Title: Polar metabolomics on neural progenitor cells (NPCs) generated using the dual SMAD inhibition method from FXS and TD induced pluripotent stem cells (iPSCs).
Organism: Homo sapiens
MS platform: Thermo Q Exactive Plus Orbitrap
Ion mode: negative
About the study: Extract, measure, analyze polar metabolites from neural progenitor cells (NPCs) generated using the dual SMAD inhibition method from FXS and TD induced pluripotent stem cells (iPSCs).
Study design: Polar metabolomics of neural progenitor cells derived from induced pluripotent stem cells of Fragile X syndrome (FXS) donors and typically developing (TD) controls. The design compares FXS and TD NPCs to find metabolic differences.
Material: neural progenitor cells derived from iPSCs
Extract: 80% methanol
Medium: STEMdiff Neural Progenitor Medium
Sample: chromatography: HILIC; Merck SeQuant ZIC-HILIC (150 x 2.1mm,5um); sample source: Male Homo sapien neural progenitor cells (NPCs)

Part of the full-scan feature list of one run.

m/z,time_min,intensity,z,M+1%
586.855,9.48,1.2e5,-,-
273.111,9.48,1.2e5,-,-
316.869,9.49,5.8e5,-,-
265.148,9.49,3.5e5,-,-
409.146,9.49,1.2e5,-,-
134.016,9.51,9.9e5,-,-
610.800,9.51,6.1e5,-,-
176.927,9.51,4.9e5,-,-
176.929,9.51,3.7e5,-,-
514.825,9.51,2.9e5,1,7
294.928,9.51,2.4e5,-,-
177.939,9.51,2.3e5,-,-
136.961,9.51,1.6e5,-,-
103.002,9.51,1.6e5,-,-
140.975,9.51,1.4e5,-,-
397.890,9.51,2.4e5,-,-
634.746,9.53,3.1e5,1,26
298.859,9.53,2.2e5,-,-
478.922,9.53,1.6e5,-,-
732.723,9.53,1.5e5,-,-
297.153,9.53,1.5e5,-,-
552.959,9.53,1.5e5,-,-
357.000,9.53,4.7e5,1,7
554.779,9.53,2.8e5,1,17
618.786,9.53,1.2e5,-,-
436.828,9.55,6.6e5,-,-
513.823,9.55,3.6e5,-,-
488.878,9.55,2.8e5,-,-
652.757,9.55,2.4e5,-,-
486.799,9.55,1.3e5,-,-
496.864,9.55,1.3e5,-,-
96.506,9.55,1.2e5,-,-
364.065,9.55,1.2e5,-,-
398.886,9.58,9.8e5,-,-
133.007,9.58,7.7e5,-,-
96.959,9.58,7.3e5,-,-
534.805,9.58,4.5e5,-,-
132.998,9.58,4.2e5,-,-
78.960,9.58,3.4e5,-,-
133.006,9.58,2.4e5,-,-
138.066,9.60,6.3e5,-,-
72.992,9.60,4.6e5,-,-
334.063,9.60,3.6e5,1,30
198.917,9.60,2.5e5,-,-
89.013,9.60,2.1e5,-,-
510.861,9.60,2.1e5,-,-
246.100,9.60,1.7e5,-,-
108.032,9.60,1.4e5,-,-
231.100,9.60,1.3e5,-,-
412.883,9.60,9.1e5,-,-
412.870,9.60,5.6e5,1,25
210.007,9.62,8.9e5,-,-
230.991,9.62,4.6e5,-,-
108.038,9.62,4.1e5,-,-
137.046,9.62,2.4e5,-,-
92.032,9.62,2.0e5,-,-
266.088,9.62,2.0e5,-,-
132.271,9.62,1.3e5,-,-
84.027,9.62,1.3e5,-,-
192.077,9.62,1.3e5,-,-
480.982,9.63,7.6e5,1,13
71.012,9.65,9.1e5,-,-
317.058,9.65,6.3e5,-,-
266.968,9.65,5.4e5,-,-
330.880,9.65,1.5e5,-,-
349.022,9.65,1.3e5,-,-
632.782,9.65,1.3e5,-,-
276.980,9.65,1.8e5,-,-
133.020,9.67,3.8e5,-,-
133.029,9.67,3.5e5,-,-
132.999,9.67,3.3e5,-,-
240.981,9.67,1.2e5,-,-
319.037,9.68,3.8e5,1,8
474.813,9.68,1.7e5,-,-
223.056,9.70,1.9e5,-,-
133.009,9.72,5.1e5,-,-
387.118,9.72,3.7e5,1,13
229.084,9.72,2.3e5,-,-
132.039,9.72,1.4e5,-,-
434.864,9.72,2.4e5,-,-
165.018,9.74,2.5e5,-,-
532.842,9.74,1.4e5,-,-
170.996,9.77,2.4e5,-,-
454.839,9.77,1.9e5,-,-
394.846,9.77,1.8e5,-,-
255.913,9.77,1.2e5,-,-
308.099,9.77,3.2e5,1,16
387.010,9.77,1.4e5,-,-
289.033,9.79,6.1e5,1,8
94.003,9.79,3.9e5,-,-
84.019,9.79,1.5e5,-,-
148.062,9.79,1.3e5,-,-
236.902,9.80,7.4e5,-,-
80.964,9.81,7.2e5,-,-
122.975,9.81,5.9e5,-,-
319.044,9.82,2.5e5,-,-
76.969,9.84,9.0e5,-,-
513.889,9.84,1.7e5,-,-
203.067,9.84,1.6e5,-,-
311.981,9.84,1.4e5,-,-
535.037,9.84,3.4e5,1,16
391.967,9.86,1.1e6,-,-
293.990,9.86,1.0e6,1,5
413.949,9.86,2.9e5,-,-
433.923,9.86,2.9e5,1,9
511.927,9.86,1.6e5,-,-
393.033,9.87,4.0e5,1,6
312.978,9.87,3.9e5,1,7
491.010,9.87,2.0e5,-,-
315.972,9.87,2.0e5,-,-
328.937,9.89,3.7e5,-,-
178.001,9.89,2.0e5,-,-
703.010,9.91,3.6e5,-,-
422.026,9.91,2.5e5,-,-
152.985,9.91,2.5e5,-,-
568.055,9.91,2.3e5,1,18
282.522,9.91,1.3e5,-,-
473.170,9.91,1.2e5,-,-
192.066,9.91,1.2e5,-,-
423.022,9.91,9.2e5,1,14
426.023,9.91,7.8e5,1,11
282.020,9.94,7.1e5,1,5
545.969,9.96,4.4e5,1,22
625.935,9.96,3.5e5,1,33
529.956,9.96,3.5e5,1,13
390.955,9.96,2.6e5,-,-
264.474,9.96,1.9e5,-,-
587.030,9.96,1.6e5,-,-
135.023,9.96,1.3e5,-,-
346.948,9.98,2.1e5,-,-
723.912,9.98,1.7e5,-,-
219.088,9.98,1.5e5,-,-
190.061,9.98,1.5e5,-,-
118.003,9.98,1.5e5,-,-
215.093,9.98,1.5e5,-,-
123.030,9.98,1.4e5,-,-
207.088,9.98,1.4e5,-,-
182.046,9.98,1.2e5,-,-
685.007,9.99,1.9e5,1,18
117.020,10.01,2.5e5,-,-
94.040,10.01,1.9e5,-,-
84.019,10.01,1.7e5,-,-
185.154,10.01,1.3e5,-,-
132.039,10.01,1.2e5,-,-
308.978,10.01,1.2e5,-,-
189.051,10.03,7.0e5,-,-
289.115,10.03,6.1e5,1,13
625.947,10.03,2.5e5,-,-
272.000,10.03,1.8e5,-,-
387.092,10.05,1.8e5,-,-
536.069,10.08,3.2e5,1,15
362.051,10.08,2.2e5,-,-
317.099,10.08,1.8e5,1,11
454.839,10.08,1.5e5,-,-
434.864,10.08,1.6e5,-,-
94.003,10.10,3.9e5,-,-
314.880,10.10,3.7e5,-,-
160.062,10.10,2.9e5,-,-
199.073,10.10,2.1e5,-,-
426.012,10.10,1.5e5,-,-
80.964,10.13,4.1e5,-,-
241.012,10.13,3.0e5,-,-
356.862,10.13,1.7e5,-,-
143.035,10.13,1.3e5,-,-
262.963,10.13,1.9e5,-,-
357.000,10.15,4.1e5,1,7
349.054,10.15,1.4e5,-,-
378.981,10.17,1.3e5,-,-
96.008,10.22,5.0e5,-,-
563.114,10.22,4.1e5,1,20
108.038,10.22,2.2e5,-,-
393.008,10.22,1.9e5,-,-
282.963,10.23,1.2e5,-,-
425.081,10.25,2.1e5,-,-
423.042,10.25,6.3e5,1,12
151.037,10.27,7.3e5,2,12
325.065,10.27,5.6e5,-,-
607.175,10.27,5.6e5,1,20
146.045,10.27,4.5e5,-,-
130.032,10.27,3.5e5,-,-
521.022,10.27,2.3e5,-,-
615.260,10.27,2.1e5,-,-
569.239,10.27,2.0e5,1,31
370.978,10.27,1.9e5,-,-
443.017,10.27,1.0e6,1,15
461.027,10.27,8.3e5,1,15
629.275,10.27,2.7e5,-,-
629.158,10.29,1.5e5,-,-
275.089,10.30,1.2e5,-,-
445.025,10.32,1.3e5,-,-
402.011,10.34,1.3e5,-,-
149.008,10.36,1.5e5,-,-
125.034,10.39,9.7e5,-,-
94.003,10.39,7.3e5,-,-
96.008,10.39,6.5e5,-,-
117.019,10.39,5.5e5,-,-
76.003,10.39,4.3e5,-,-
115.014,10.39,3.9e5,-,-
104.024,10.39,3.2e5,-,-
97.003,10.39,2.7e5,-,-
109.003,10.39,2.5e5,-,-
126.030,10.39,2.3e5,-,-
207.088,10.39,2.0e5,-,-
79.029,10.39,1.8e5,-,-
244.084,10.39,1.8e5,-,-
137.054,10.39,1.7e5,-,-
129.029,10.39,1.6e5,-,-
223.073,10.39,1.6e5,-,-
85.003,10.39,1.5e5,-,-
220.083,10.39,1.4e5,-,-
135.038,10.39,1.4e5,-,-
106.043,10.39,1.4e5,-,-
152.082,10.39,1.4e5,-,-
168.077,10.39,1.4e5,-,-
156.040,10.39,1.3e5,-,-
220.899,10.42,1.5e5,-,-
136.961,10.44,2.1e5,-,-
387.045,10.44,1.3e5,-,-
271.057,10.44,5.6e5,1,12
136.948,10.46,3.0e5,-,-
216.915,10.46,1.4e5,-,-
393.073,10.46,2.2e5,1,13
259.022,10.48,7.0e5,1,8
118.950,10.48,2.5e5,-,-
336.887,10.48,2.4e5,-,-
234.913,10.49,2.8e5,-,-
312.891,10.49,1.9e5,-,-
187.062,10.51,1.1e6,-,-
177.077,10.51,1.1e6,-,-
172.062,10.51,1.0e6,-,-
144.056,10.51,1.0e6,-,-
119.024,10.51,1.0e6,-,-
173.046,10.51,9.6e5,-,-
137.035,10.51,9.4e5,-,-
198.078,10.51,9.4e5,-,-
146.035,10.51,9.3e5,-,-
161.046,10.51,9.0e5,-,-
146.071,10.51,8.9e5,-,-
150.030,10.51,8.5e5,-,-
173.082,10.51,8.3e5,-,-
216.089,10.51,8.1e5,-,-
138.066,10.51,7.9e5,-,-
184.062,10.51,7.7e5,-,-
164.046,10.51,7.6e5,-,-
190.073,10.51,7.4e5,-,-
135.055,10.51,7.2e5,-,-
214.073,10.51,7.2e5,-,-
152.045,10.51,7.0e5,-,-
116.024,10.51,6.8e5,-,-
201.077,10.51,6.8e5,-,-
139.050,10.51,6.7e5,-,-
166.061,10.51,6.6e5,-,-
134.071,10.51,6.5e5,-,-
123.019,10.51,6.1e5,-,-
158.046,10.51,6.1e5,-,-
117.019,10.51,6.1e5,-,-
191.057,10.51,6.0e5,-,-
120.019,10.51,5.9e5,-,-
228.089,10.51,5.7e5,-,-
138.030,10.51,5.7e5,-,-
178.061,10.51,5.6e5,-,-
174.066,10.51,5.4e5,-,-
188.057,10.51,5.3e5,-,-
185.082,10.51,5.2e5,-,-
210.078,10.51,5.2e5,-,-
108.055,10.51,5.1e5,-,-
96.055,10.51,5.1e5,-,-
200.057,10.51,5.1e5,-,-
213.089,10.51,4.9e5,-,-
161.082,10.51,4.9e5,-,-
205.072,10.51,4.9e5,-,-
225.089,10.51,4.9e5,-,-
200.093,10.51,4.8e5,-,-
183.067,10.51,4.8e5,-,-
162.077,10.51,4.7e5,-,-
140.045,10.51,4.7e5,-,-
252.924,10.51,4.4e5,-,-
119.060,10.51,4.4e5,-,-
199.073,10.51,4.4e5,-,-
193.072,10.51,4.4e5,-,-
191.093,10.51,4.4e5,-,-
89.013,10.51,4.3e5,-,-
174.078,10.51,4.3e5,-,-
147.030,10.51,4.3e5,-,-
212.094,10.51,4.3e5,-,-
158.071,10.51,4.3e5,-,-
151.050,10.51,4.2e5,-,-
203.093,10.51,4.1e5,-,-
204.088,10.51,4.1e5,-,-
156.056,10.51,4.1e5,-,-
165.077,10.51,4.1e5,-,-
199.062,10.51,4.0e5,-,-
243.100,10.51,4.0e5,-,-
135.066,10.51,4.0e5,-,-
196.062,10.51,4.0e5,-,-
203.057,10.51,3.9e5,-,-
164.082,10.51,3.9e5,-,-
159.030,10.51,3.9e5,-,-
142.040,10.51,3.8e5,-,-
158.035,10.51,3.8e5,-,-
118.003,10.51,3.7e5,-,-
177.041,10.51,3.7e5,-,-
135.019,10.51,3.7e5,-,-
162.030,10.51,3.7e5,-,-
241.084,10.51,3.7e5,-,-
137.046,10.51,3.6e5,-,-
226.073,10.51,3.5e5,-,-
176.046,10.51,3.5e5,-,-
176.082,10.51,3.4e5,-,-
151.061,10.51,3.4e5,-,-
155.035,10.51,3.4e5,-,-
217.073,10.51,3.4e5,-,-
230.104,10.51,3.3e5,-,-
232.084,10.51,3.3e5,-,-
149.035,10.51,3.3e5,-,-
211.073,10.51,3.2e5,-,-
255.100,10.51,3.1e5,-,-
143.035,10.51,3.1e5,-,-
218.068,10.51,3.1e5,-,-
176.057,10.51,3.1e5,-,-
185.046,10.51,3.0e5,-,-
229.084,10.51,3.0e5,-,-
230.068,10.51,3.0e5,-,-
237.089,10.51,3.0e5,-,-
213.078,10.51,2.9e5,-,-
242.105,10.51,2.9e5,-,-
172.051,10.51,2.9e5,-,-
220.083,10.51,2.8e5,-,-
240.089,10.51,2.8e5,-,-
155.045,10.51,2.8e5,-,-
153.029,10.51,2.8e5,-,-
218.104,10.51,2.7e5,-,-
170.046,10.51,2.7e5,-,-
189.041,10.51,2.6e5,-,-
219.088,10.51,2.5e5,-,-
141.029,10.51,2.5e5,-,-
119.035,10.51,2.5e5,-,-
168.040,10.51,2.5e5,-,-
212.057,10.51,2.5e5,-,-
239.105,10.51,2.4e5,-,-
217.084,10.51,2.4e5,-,-
115.029,10.51,2.4e5,-,-
188.093,10.51,2.3e5,-,-
182.046,10.51,2.3e5,-,-
182.056,10.51,2.2e5,-,-
201.089,10.51,2.2e5,-,-
117.045,10.51,2.2e5,-,-
267.100,10.51,2.2e5,-,-
224.094,10.51,2.2e5,-,-
257.116,10.51,2.1e5,-,-
227.105,10.51,2.1e5,-,-
109.003,10.51,2.1e5,-,-
190.061,10.51,2.0e5,-,-
178.072,10.51,2.0e5,-,-
141.066,10.51,2.0e5,-,-
187.073,10.51,2.0e5,-,-
93.044,10.51,2.0e5,-,-
246.100,10.51,2.0e5,-,-
252.100,10.51,1.9e5,-,-
127.014,10.51,1.9e5,-,-
197.082,10.51,1.9e5,-,-
108.032,10.51,1.9e5,-,-
197.057,10.51,1.9e5,-,-
269.116,10.51,1.8e5,-,-
231.088,10.51,1.8e5,-,-
139.014,10.51,1.8e5,-,-
167.056,10.51,1.8e5,-,-
238.910,10.51,1.8e5,-,-
206.068,10.51,1.7e5,-,-
227.068,10.51,1.7e5,-,-
188.046,10.51,1.7e5,-,-
234.099,10.51,1.7e5,-,-
188.082,10.51,1.6e5,-,-
126.018,10.51,1.6e5,-,-
194.056,10.51,1.6e5,-,-
150.970,10.51,1.6e5,-,-
192.077,10.51,1.6e5,-,-
216.052,10.51,1.6e5,-,-
215.068,10.51,1.5e5,-,-
221.068,10.51,1.5e5,-,-
153.066,10.51,1.5e5,-,-
229.073,10.51,1.5e5,-,-
231.100,10.51,1.5e5,-,-
215.057,10.51,1.5e5,-,-
294.111,10.51,1.5e5,-,-
242.068,10.51,1.4e5,-,-
144.019,10.51,1.4e5,-,-
259.095,10.51,1.4e5,-,-
101.034,10.51,1.4e5,-,-
239.068,10.51,1.3e5,-,-
226.084,10.51,1.3e5,-,-
249.089,10.51,1.3e5,-,-
258.100,10.51,1.2e5,-,-
264.100,10.51,1.2e5,-,-
338.067,10.51,3.9e5,1,10
196.928,10.53,1.3e5,-,-
330.902,10.56,1.4e5,-,-
154.946,10.56,1.3e5,-,-
199.097,10.56,1.2e5,-,-
209.030,10.60,3.0e5,-,-
